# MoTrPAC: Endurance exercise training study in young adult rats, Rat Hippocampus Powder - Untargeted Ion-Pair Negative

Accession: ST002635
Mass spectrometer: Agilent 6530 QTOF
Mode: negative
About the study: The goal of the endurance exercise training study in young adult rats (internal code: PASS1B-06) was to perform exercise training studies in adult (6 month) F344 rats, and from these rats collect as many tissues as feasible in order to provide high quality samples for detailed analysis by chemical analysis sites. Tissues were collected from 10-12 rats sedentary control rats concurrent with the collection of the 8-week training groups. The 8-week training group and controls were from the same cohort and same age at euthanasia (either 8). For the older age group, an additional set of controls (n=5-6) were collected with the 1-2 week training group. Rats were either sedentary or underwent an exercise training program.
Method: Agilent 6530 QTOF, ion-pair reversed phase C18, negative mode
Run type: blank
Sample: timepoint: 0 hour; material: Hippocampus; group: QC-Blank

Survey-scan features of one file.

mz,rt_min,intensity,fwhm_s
59.015,0.29,3.8e3,10
116.929,0.97,2.5e3,18
598.960,0.99,2.1e3,13
604.976,1.00,4.9e3,4
628.992,1.00,4.8e3,3
791.001,1.04,1.8e4,7
701.002,1.04,1.7e4,6
955.001,1.04,1.6e4,6
882.004,1.04,5.2e3,7
497.046,1.04,4.9e3,7
874.004,1.04,4.8e3,6
1183.990,1.04,4.1e3,5
893.030,1.04,3.7e3,5
811.032,1.04,3.5e3,5
1174.987,1.04,3.5e3,5
1032.006,1.04,2.9e3,5
1092.984,1.04,2.8e3,5
662.049,1.04,2.5e3,6
648.988,1.04,2.3e3,7
693.023,1.04,2.1e3,6
715.017,1.05,4.0e5,5
797.017,1.05,3.5e5,5
633.017,1.05,3.3e5,6
879.018,1.05,3.0e5,5
961.018,1.05,2.8e5,5
551.016,1.05,2.4e5,6
1043.019,1.05,2.1e5,5
1125.019,1.05,1.6e5,5
469.015,1.05,1.2e5,6
387.015,1.05,7.4e4,6
1085.006,1.05,5.1e4,6
1167.006,1.05,4.8e4,6
305.014,1.05,3.9e4,6
141.013,1.05,3.2e4,7
1166.018,1.05,2.3e4,4
1084.019,1.05,2.0e4,5
783.003,1.05,1.7e4,6
781.044,1.05,1.7e4,5
945.045,1.05,1.5e4,5
1037.002,1.05,1.5e4,6
1029.006,1.05,1.5e4,6
1119.004,1.05,1.4e4,6
1002.017,1.05,1.4e4,4
1027.044,1.05,1.3e4,5
1125.520,1.05,1.3e4,4
1187.010,1.05,1.3e4,5
1111.006,1.05,1.2e4,7
1084.521,1.05,1.2e4,5
989.043,1.05,1.1e4,6
1146.012,1.05,1.1e4,5
825.046,1.05,1.1e4,5
907.045,1.05,1.1e4,5
617.043,1.05,1.1e4,6
1109.043,1.05,1.1e4,5
1105.011,1.05,1.0e4,4
1043.521,1.05,1.0e4,5
223.014,1.05,9.2e3,6
1191.043,1.05,9.1e3,5
1153.034,1.05,7.9e3,4
1064.012,1.05,7.9e3,5
1187.513,1.05,7.8e3,4
579.046,1.05,6.7e3,6
1105.514,1.05,6.3e3,4
1167.516,1.05,5.5e3,5
59.013,1.05,5.4e3,9
1064.513,1.05,4.9e3,5
453.042,1.05,4.6e3,6
1118.015,1.05,4.1e3,4
1160.014,1.05,3.8e3,4
1023.512,1.05,3.4e3,5
729.030,1.05,3.3e3,6
900.010,1.05,3.2e3,5
1040.003,1.05,3.1e3,4
1154.495,1.05,2.8e3,5
744.050,1.05,2.8e3,6
1003.516,1.05,2.8e3,5
1140.012,1.05,2.7e3,4
995.013,1.05,2.3e3,4
1175.488,1.05,2.1e3,5
865.004,1.07,1.7e4,7
947.005,1.07,1.7e4,6
863.044,1.07,1.7e4,5
699.044,1.07,1.6e4,6
1193.006,1.07,1.1e4,5
1023.009,1.07,9.4e3,5
535.043,1.07,7.2e3,6
964.004,1.07,5.9e3,7
982.005,1.07,5.8e3,6
1069.029,1.07,4.8e3,5
941.006,1.07,4.5e3,7
989.991,1.07,4.1e3,6
1163.000,1.07,4.0e3,5
647.031,1.07,3.0e3,6
1072.498,1.07,2.6e3,4
1113.492,1.07,2.4e3,5
1122.510,1.07,2.4e3,4
1098.524,1.07,2.3e3,4
1082.982,1.07,2.3e3,5
839.004,1.09,6.9e4,7
1003.005,1.09,6.4e4,6
921.005,1.09,6.3e4,7
619.002,1.09,1.5e4,6
661.046,1.09,1.1e4,7
1018.969,1.09,7.0e3,8
1182.969,1.09,6.4e3,7
936.971,1.09,6.0e3,8
905.030,1.09,5.9e3,7
987.032,1.09,5.7e3,5
823.031,1.09,5.4e3,7
1151.024,1.09,5.2e3,5
702.006,1.09,3.9e3,7
1101.989,1.09,3.3e3,5
950.003,1.09,2.1e3,4
757.004,1.10,6.3e4,7
675.004,1.10,5.5e4,7
593.004,1.10,4.2e4,7
709.000,1.10,1.6e4,8
1078.990,1.10,1.1e4,7
996.991,1.10,1.1e4,7
1160.990,1.10,8.8e3,8
890.975,1.10,8.4e3,10
972.974,1.10,7.5e3,8
1054.974,1.10,6.5e3,9
906.987,1.10,6.0e3,5
1136.977,1.10,6.0e3,7
455.001,1.10,4.7e3,7
690.973,1.10,4.4e3,8
1154.995,1.10,4.2e3,8
932.976,1.10,3.8e3,11
659.029,1.10,3.6e3,7
888.971,1.10,3.3e3,8
806.973,1.10,3.1e3,9
984.983,1.10,2.8e3,10
608.973,1.10,2.8e3,9
820.978,1.10,2.6e3,8
656.979,1.10,2.5e3,7
727.975,1.10,2.4e3,7
642.973,1.10,2.3e3,9
738.977,1.10,2.1e3,7
969.984,1.10,2.1e3,6
511.003,1.12,2.9e4,7
627.000,1.12,1.7e4,10
914.989,1.12,1.3e4,4
832.990,1.12,1.1e4,4
808.974,1.12,9.5e3,7
1038.983,1.12,7.0e3,4
1120.981,1.12,7.0e3,5
347.002,1.12,7.0e3,5
429.002,1.12,6.7e3,7
728.971,1.12,5.8e3,6
1080.972,1.12,4.9e3,4
646.972,1.12,4.4e3,7
934.962,1.12,3.5e3,8
848.958,1.12,3.1e3,6
724.972,1.12,3.1e3,9
930.958,1.12,3.1e3,8
896.964,1.12,3.0e3,8
1000.962,1.12,2.7e3,4
814.964,1.12,2.6e3,5
774.966,1.12,2.3e3,9
938.966,1.12,2.3e3,9
956.991,1.14,8.1e3,6
810.972,1.14,5.5e3,7
794.968,1.14,2.7e3,5
910.971,1.15,3.0e3,4
886.956,1.15,2.1e3,5
440.971,1.17,2.8e3,3
127.003,1.17,2.5e3,3
116.929,1.19,3.6e3,5
217.003,1.19,3.2e3,5
150.079,1.24,2.6e3,6
160.936,1.39,3.4e3,11
443.085,1.50,2.1e3,8
516.954,1.70,3.0e3,41
422.998,1.70,2.3e3,43
299.006,1.77,2.3e3,31
662.989,1.92,2.5e3,27
505.001,1.95,2.4e3,44
592.938,1.95,2.1e3,34
381.009,1.97,3.0e3,43
580.986,1.97,2.9e3,43
598.957,1.97,2.8e3,42
621.001,1.99,3.8e3,64
558.967,1.99,2.6e3,68
498.983,2.00,3.0e3,41
374.993,2.00,2.8e3,63
463.013,2.02,5.6e3,47
574.956,2.02,2.3e3,29
1038.933,2.02,2.1e3,62
698.931,2.02,2.1e3,4
714.959,2.04,2.7e3,29
538.998,2.08,5.0e3,56
638.974,2.08,3.7e3,64
480.985,2.08,3.6e3,78
656.957,2.12,2.1e3,47
116.929,2.17,9.3e3,38
130.944,2.22,2.9e3,26
452.085,2.22,2.1e3,19
456.995,2.25,3.4e3,62
627.023,2.25,2.2e3,11
